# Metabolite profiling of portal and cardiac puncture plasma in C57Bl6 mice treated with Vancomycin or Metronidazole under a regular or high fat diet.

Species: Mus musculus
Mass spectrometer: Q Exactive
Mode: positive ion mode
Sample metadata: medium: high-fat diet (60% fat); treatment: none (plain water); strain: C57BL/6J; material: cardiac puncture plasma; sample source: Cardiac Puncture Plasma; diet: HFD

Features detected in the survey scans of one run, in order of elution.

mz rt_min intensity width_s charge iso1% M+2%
397.108 6.85 2.0e5 2 - - -
102.127 6.85 1.9e6 1 - - -
127.124 6.85 1.1e6 3 - - -
221.091 6.85 8.8e5 3 - - -
101.070 6.85 5.4e5 5 - - -
172.123 6.85 2.4e5 3 - - -
157.109 6.85 1.9e5 3 - - -
692.552 6.85 1.8e5 3 1 48 -
742.565 6.85 1.8e5 4 1 47 -
188.067 6.86 2.9e5 2 - - -
776.572 6.86 3.2e5 4 1 47 -
175.133 6.86 1.8e5 3 - - -
218.099 6.87 1.0e6 3 1 12 -
352.068 6.87 2.3e5 4 - - -
130.049 6.87 2.2e5 6 - - -
130.158 6.87 6.7e5 5 - - -
372.308 6.87 4.7e5 3 1 26 -
370.292 6.87 4.1e5 3 1 29 -
171.148 6.88 7.4e5 6 - - -
116.143 6.88 1.8e5 4 - - -
101.070 6.89 7.5e5 2 - - -
88.112 6.89 4.8e5 4 - - -
100.111 6.89 1.7e5 8 - - -
83.060 6.89 3.1e5 6 - - -
347.148 6.90 5.1e5 3 1 24 -
171.184 6.90 4.6e5 36 - - -
139.122 6.90 2.5e5 10 - - -
144.065 6.90 1.9e5 7 - - -
130.097 6.90 7.7e5 2 - - -
75.099 6.90 6.7e5 6 - - -
124.086 6.90 3.0e5 8 - - -
101.070 6.91 8.7e5 5 - - -
102.127 6.91 2.7e6 6 - - -
128.081 6.92 1.4e6 1 1 6 14
226.950 6.92 3.4e5 4 - - -
286.221 6.92 5.7e5 3 1 13 -
124.086 6.92 3.5e5 3 1 7 -
83.060 6.92 3.0e5 7 - - -
145.169 6.92 2.6e5 10 - - -
72.080 6.92 2.3e5 1 - - -
173.077 6.92 3.8e5 5 - - -
72.080 6.93 6.9e5 1 - - -
75.099 6.93 6.6e5 2 - - -
135.101 6.93 2.3e5 11 - - -
258.190 6.94 1.8e5 3 1 20 -
155.010 6.95 6.5e5 3 - - -
158.153 6.95 4.9e5 3 1 10 -
171.139 6.95 1.8e6 4 - - -
132.101 6.95 2.7e5 7 - - -
74.060 6.95 2.4e5 4 - - -
274.095 6.95 2.3e5 3 - - -
100.075 6.95 2.3e5 30 - - -
261.129 6.96 2.0e5 7 - - -
72.080 6.96 2.3e6 2 1 7 -
347.296 6.96 3.6e5 3 - - -
119.048 6.96 2.3e5 3 - - -
123.043 6.96 5.6e5 3 - - -
195.137 6.96 3.6e5 4 - - -
613.335 6.96 2.5e5 3 - - -
80.024 6.97 1.8e5 12 - - -
226.043 6.98 2.0e6 4 1 8 -
194.127 6.98 7.0e5 4 - - -
154.122 6.98 4.9e5 3 - - -
147.043 6.98 3.1e5 3 - - -
429.098 6.98 2.8e5 3 - - -
234.156 6.98 1.3e6 5 1 16 -
608.381 6.98 4.0e5 5 - - -
294.030 6.98 1.7e5 3 - - -
150.127 6.99 1.9e6 4 1 16 -
697.355 6.99 5.9e5 3 - - -
346.704 6.99 1.9e5 4 - - -
231.115 6.99 9.6e5 36 - - -
167.153 6.99 3.8e5 34 - - -
239.147 6.99 2.9e5 1 - - -
187.021 6.99 2.4e5 4 - - -
391.281 6.99 2.3e5 24 - - -
209.104 6.99 2.2e5 6 - - -
362.017 6.99 2.1e5 4 - - -
698.358 7.00 1.7e5 3 - - -
692.400 7.00 8.9e5 4 1 36 -
195.122 7.00 5.8e5 33 - - -
185.164 7.01 7.2e5 3 - - -
163.132 7.01 6.2e5 37 - - -
355.217 7.01 4.8e5 4 2 25 -
273.252 7.01 3.1e5 3 - - -
132.101 7.01 5.6e5 2 - - -
90.976 7.01 4.9e5 5 - - -
139.122 7.01 2.8e5 23 - - -
103.130 7.01 2.5e5 14 - - -
229.201 7.01 1.9e5 7 - - -
143.153 7.02 4.4e5 24 - - -
173.077 7.03 4.3e5 5 - - -
87.055 7.03 2.1e5 4 - - -
146.164 7.03 1.7e5 6 - - -
116.081 7.04 6.2e5 2 - - -
217.103 7.04 3.2e5 10 - - -
226.950 7.04 5.9e5 5 - - -
101.070 7.05 8.2e5 2 1 5 -
90.091 7.05 4.1e5 4 - - -
173.200 7.05 2.5e5 24 - - -
160.107 7.05 1.3e6 3 1 6 2
116.081 7.05 8.1e5 2 1 4 -
146.979 7.06 2.8e5 9 - - -
192.158 7.07 1.1e6 4 1 10 -
780.544 7.07 2.8e5 4 1 44 -
135.101 7.08 2.7e5 23 - - -
237.085 7.09 5.4e5 4 1 12 -
482.216 7.09 2.5e5 4 1 21 -
244.051 7.09 2.4e5 5 - - -
133.098 7.09 4.1e5 4 1 11 -
312.038 7.09 3.6e5 5 1 7 -
397.127 7.09 2.9e5 4 - - -
329.140 7.10 5.1e5 4 1 17 -
173.127 7.10 2.7e5 3 1 8 -
118.097 7.12 5.2e5 4 1 4 -
116.143 7.12 2.2e5 4 - - -
148.042 7.12 1.2e6 1 - - -
133.105 7.14 2.6e6 2 - - -
104.052 7.14 5.1e5 1 - - -
288.201 7.14 2.0e5 4 1 17 -
799.661 7.15 1.2e6 6 - - -
130.086 7.15 7.9e5 2 - - -
783.630 7.15 1.3e6 5 1 49 -
189.086 7.15 6.1e5 4 1 9 -
652.406 7.15 3.1e5 4 1 41 -
797.646 7.15 2.7e5 5 - - -
368.717 7.16 2.7e5 4 2 32 -
166.052 7.16 1.0e6 6 - - -
736.426 7.16 6.0e5 4 - - -
211.068 7.16 2.1e5 5 - - -
104.052 7.17 1.8e6 2 1 6 5
130.086 7.17 8.8e5 2 1 7 -
170.024 7.17 2.9e5 6 - - -
87.292 7.17 2.2e5 3 - - -
102.054 7.17 2.8e5 4 - - -
148.042 7.18 2.6e6 5 - - -
194.021 7.18 1.7e6 4 1 5 4
377.230 7.18 8.7e5 4 2 46 -
737.430 7.18 2.0e5 4 - - -
771.630 7.18 4.4e5 5 1 50 -
344.226 7.18 3.2e5 4 1 17 -
302.194 7.19 2.8e5 4 1 17 -
158.099 7.19 1.8e5 4 - - -
755.599 7.19 1.7e5 4 1 43 -
151.057 7.19 2.4e5 4 - - -
779.597 7.19 2.0e5 5 - - -
757.615 7.20 1.5e6 4 1 51 -
188.034 7.20 2.6e5 7 - - -
128.070 7.20 1.7e5 9 - - -
773.646 7.20 8.0e5 5 1 51 -
273.088 7.20 5.1e5 3 1 14 3
316.246 7.20 1.8e5 3 - - -
347.096 7.21 2.0e5 2 - - -
759.630 7.21 2.2e6 5 1 47 14
133.098 7.22 2.7e5 4 - - -
244.052 7.22 2.1e5 4 - - -
745.615 7.22 3.6e5 4 1 38 7
312.038 7.22 3.2e5 4 - - -
781.613 7.22 3.1e5 8 - - -
728.571 7.22 2.2e5 4 - - -
329.140 7.23 4.9e5 3 1 15 -
192.158 7.23 3.4e5 4 1 7 -
397.127 7.23 2.2e5 3 - - -
482.216 7.23 2.2e5 3 1 30 -
126.054 7.23 1.9e5 24 - - -
729.584 7.23 1.7e6 5 1 48 -
753.580 7.23 5.5e5 4 - - -
140.999 7.24 2.6e5 11 - - -
751.565 7.25 2.8e5 5 1 51 -
754.584 7.25 2.2e5 4 - - -
123.091 7.25 7.6e5 2 - - -
123.091 7.27 9.8e5 1 1 7 -
78.171 7.27 5.2e5 1 - - -
116.106 7.28 4.5e5 1 - - -
717.584 7.28 4.4e5 5 1 51 14
75.099 7.29 6.3e5 7 - - -
114.091 7.29 6.4e5 6 1 7 -
78.283 7.29 2.9e5 2 - - -
343.283 7.29 2.1e5 4 2 50 -
78.284 7.30 5.3e5 3 - - -
443.295 7.30 3.2e5 3 1 25 -
130.108 7.30 2.3e5 7 - - -
236.163 7.30 2.3e5 4 1 16 -
78.173 7.31 1.2e6 4 - - -
78.172 7.31 8.9e5 4 - - -
184.072 7.31 8.2e5 5 - - -
78.283 7.31 3.7e5 4 - - -
726.052 7.31 3.4e5 4 1 16 -
245.221 7.31 3.4e5 4 1 19 -
741.523 7.31 2.3e5 4 1 39 18
198.184 7.31 4.3e5 37 - - -
77.949 7.31 1.8e5 2 - - -
240.179 7.32 1.8e5 14 - - -
86.096 7.32 1.0e6 2 - - -
114.091 7.32 7.2e5 3 - - -
140.999 7.32 2.4e5 4 - - -
165.113 7.32 1.8e5 18 - - -
719.564 7.32 2.6e5 4 1 44 -
357.233 7.32 2.1e5 4 2 29 -
696.432 7.32 1.8e5 3 - - -
116.106 7.33 2.3e6 4 1 6 -
780.451 7.33 2.9e5 4 1 30 12
390.730 7.33 1.7e5 3 2 39 -
689.553 7.34 2.5e6 4 1 45 10
171.148 7.34 1.3e6 4 - - -
399.243 7.34 1.0e6 4 2 43 -
675.537 7.35 8.1e5 3 1 49 9
793.537 7.36 8.5e5 4 1 41 11
791.521 7.36 3.1e5 3 1 38 -
401.721 7.36 2.6e5 2 2 38 -
723.535 7.36 1.3e6 4 1 52 -
711.535 7.37 1.6e6 2 1 39 9
779.521 7.37 3.4e5 3 - - -
185.164 7.37 2.6e5 3 - - -
785.406 7.37 1.8e5 3 - - -
697.519 7.37 1.5e6 3 1 41 9
158.971 7.37 3.0e5 1 - - -
765.505 7.38 3.2e5 3 1 52 -
236.070 7.39 1.5e6 7 - - -
158.954 7.39 2.4e5 3 - - -
159.966 7.39 1.8e6 6 - - -
158.956 7.39 5.4e5 3 - - -
226.972 7.39 2.6e5 3 - - -
366.119 7.39 2.2e5 2 - - -
226.962 7.40 1.6e6 2 - - -
226.965 7.40 6.7e5 4 - - -
158.970 7.40 5.4e5 2 - - -
600.878 7.40 4.8e5 5 - - -
70.540 7.40 3.9e5 6 - - -
78.094 7.40 3.4e5 6 - - -
277.096 7.40 2.3e5 4 - - -
70.539 7.40 2.0e5 6 - - -
78.092 7.40 1.8e5 6 - - -
736.851 7.40 2.2e6 6 1 15 -
668.864 7.40 1.5e6 6 - - -
105.042 7.40 6.9e5 6 - - -
771.345 7.40 6.4e5 5 - - -
85.648 7.40 2.5e5 6 - - -
229.957 7.40 2.1e5 1 - - -
669.366 7.41 4.8e5 3 - - -
160.967 7.41 6.9e5 6 - - -
737.353 7.41 5.7e5 5 2 59 -
157.083 7.41 1.8e5 4 - - -
202.179 7.41 7.5e5 4 1 9 -
636.875 7.42 4.9e5 6 - - -
185.114 7.42 3.9e5 7 - - -
132.002 7.42 1.6e6 7 - - -
135.002 7.42 1.1e6 7 - - -
771.847 7.42 1.0e6 6 1 37 -
568.889 7.42 5.7e5 7 - - -
703.358 7.42 5.5e5 6 - - -
296.941 7.42 4.5e5 6 - - -
362.900 7.42 3.5e5 6 - - -
270.975 7.43 3.8e5 7 - - -
432.915 7.43 1.1e6 6 1 14 -
237.073 7.43 1.9e5 2 - - -
304.057 7.44 1.9e5 3 - - -
635.372 7.44 3.1e5 3 - - -
199.989 7.44 3.0e5 6 - - -
102.127 7.45 1.5e6 1 - - -
259.073 7.45 2.2e5 3 - - -
146.092 7.45 1.8e5 2 - - -
101.003 7.45 2.5e5 1 - - -
630.442 7.46 5.2e5 5 1 47 -
608.461 7.46 2.5e5 3 - - -
343.067 7.46 3.5e5 2 - - -
321.085 7.47 4.1e5 3 - - -
780.543 7.47 1.8e5 4 - - -
168.037 7.47 1.7e5 3 - - -
217.103 7.47 6.9e5 11 - - -
411.055 7.47 1.9e5 2 - - -
299.104 7.48 1.1e6 3 1 12 -
173.077 7.48 6.7e5 6 - - -
140.999 7.48 2.6e5 4 - - -
164.067 7.48 1.8e5 3 - - -
261.129 7.49 2.6e5 11 - - -
628.426 7.49 1.9e5 2 1 44 -
104.106 7.49 2.6e6 2 - - -
145.108 7.49 1.4e6 3 1 8 -
379.246 7.50 2.4e5 4 2 50 -
222.078 7.50 1.8e5 2 - - -
142.086 7.51 2.8e5 8 - - -
247.056 7.51 1.8e5 3 - - -
366.010 7.51 9.3e5 3 1 8 -
433.997 7.51 8.2e5 3 1 12 -
501.984 7.51 6.7e5 2 1 12 -
569.971 7.51 3.1e5 2 1 17 -
637.957 7.51 2.0e5 2 - - -
606.445 7.51 2.0e5 4 1 50 -
423.734 7.51 1.9e5 4 2 44 -
369.096 7.52 1.8e6 3 1 12 2
261.143 7.52 6.6e5 3 1 12 -
505.070 7.52 3.7e5 3 1 17 -
573.057 7.52 2.9e5 2 1 25 -
576.143 7.52 2.4e5 3 1 23 -
644.129 7.52 1.9e5 3 1 10 -
230.036 7.53 2.5e6 4 1 6 -
80.130 7.53 2.2e6 1 - - -
602.412 7.53 5.7e5 3 1 32 -
437.083 7.53 4.6e5 3 1 12 -
283.124 7.53 2.4e5 3 1 20 -
100.075 7.53 1.8e5 14 - - -
421.256 7.53 7.0e5 5 2 46 -
440.169 7.53 6.8e5 3 1 17 -
301.109 7.53 2.2e6 3 - - -
580.430 7.53 1.2e6 3 1 38 7
222.147 7.53 4.0e5 3 1 15 -
203.076 7.53 2.3e5 3 - - -
579.229 7.53 2.2e5 2 1 29 -
178.992 7.53 2.0e5 9 - - -
647.215 7.53 1.9e5 2 - - -
229.153 7.53 1.8e5 3 - - -
508.157 7.54 2.6e5 3 1 32 -
140.999 7.54 3.1e5 3 - - -
220.018 7.54 1.7e5 4 - - -
592.331 7.55 6.3e5 5 1 40 -
306.073 7.55 6.2e5 5 - - -
309.159 7.55 5.9e5 3 1 11 -
125.129 7.55 5.6e5 3 - - -
377.146 7.55 5.5e5 3 1 13 -
758.562 7.55 4.3e5 6 1 44 27
141.065 7.55 3.6e5 3 - - -
238.086 7.55 3.6e5 3 - - -
448.219 7.55 3.3e5 3 1 21 -
178.023 7.55 3.0e5 4 - - -
782.562 7.55 2.3e5 6 1 42 -
302.112 7.55 2.2e5 3 - - -
572.367 7.55 9.7e5 3 1 31 -
786.593 7.55 3.9e5 8 1 56 21
159.112 7.55 2.0e5 4 - - -
130.086 7.56 5.5e5 5 - - -
550.384 7.56 7.0e5 4 1 36 -
571.355 7.56 5.4e5 9 - - -
594.349 7.56 2.8e5 3 1 44 -
143.153 7.57 4.4e5 14 - - -
600.397 7.57 2.1e5 4 1 54 -
578.414 7.57 4.3e5 4 1 39 -
729.376 7.57 2.3e5 2 1 40 -
118.122 7.58 1.2e6 3 1 8 -
658.304 7.58 7.4e5 4 - - -
570.350 7.59 1.6e6 9 - - -
402.169 7.59 1.2e6 3 1 16 -
148.096 7.59 5.1e5 6 - - -
195.122 7.59 4.5e5 11 - - -
470.157 7.59 3.7e5 3 - - -
245.074 7.59 5.3e5 22 - - -
139.122 7.59 2.5e5 14 - - -
135.101 7.59 2.3e5 15 - - -
538.145 7.59 2.0e5 2 - - -
151.096 7.60 3.2e5 10 - - -
216.984 7.60 2.8e5 5 - - -
659.307 7.60 2.4e5 4 - - -
145.169 7.60 2.0e5 15 - - -
89.550 7.60 1.8e5 3 - - -
162.075 7.60 5.2e5 1 - - -
232.916 7.61 2.1e5 4 - - -
548.369 7.61 1.5e6 4 1 32 -
260.184 7.61 5.9e5 3 1 14 -
146.979 7.61 2.2e5 10 - - -
173.020 7.61 8.8e5 5 - - -
195.002 7.61 4.4e5 5 - - -
614.335 7.61 4.1e5 4 - - -
574.380 7.62 6.9e5 4 1 39 -
98.984 7.62 1.9e5 2 - - -
142.947 7.62 1.2e6 4 - - -
164.929 7.62 8.1e5 4 - - -
556.333 7.62 1.7e5 2 2 42 -
144.981 7.63 3.7e5 13 - - -
391.281 7.63 2.2e5 16 1 31 -
100.111 7.63 2.1e5 10 - - -
88.112 7.63 2.0e5 4 - - -
136.082 7.64 2.2e5 3 - - -
634.304 7.64 8.9e5 3 1 35 16
184.072 7.64 7.9e5 5 1 7 -
124.999 7.64 1.8e5 5 - - -
144.065 7.65 4.2e5 3 - - -
206.039 7.65 2.5e5 2 - - -
239.147 7.65 2.0e5 7 - - -
400.107 7.65 2.0e5 5 2 44 -
560.365 7.65 2.0e5 3 - - -
572.366 7.65 5.5e5 3 1 37 -
612.320 7.65 3.4e5 2 1 34 -
396.162 7.65 1.9e5 3 - - -
401.259 7.65 1.9e5 3 2 64 -
126.054 7.66 2.0e5 10 - - -
550.384 7.66 2.4e6 3 1 32 -
242.924 7.66 7.0e5 2 - - -
443.270 7.66 4.4e5 4 2 55 -
180.903 7.66 4.3e5 2 - - -
590.355 7.66 2.7e5 2 1 36 -
538.384 7.66 1.9e6 3 1 33 7
158.921 7.66 5.7e5 2 - - -
650.278 7.66 4.8e5 2 1 35 -
628.294 7.66 4.4e5 2 1 29 -
510.353 7.66 3.8e5 4 1 27 -
584.288 7.66 3.2e5 2 - - -
174.937 7.66 2.6e5 2 - - -
480.342 7.66 2.4e5 3 - - -
222.012 7.66 1.9e5 2 - - -
410.845 7.67 1.8e5 1 - - -
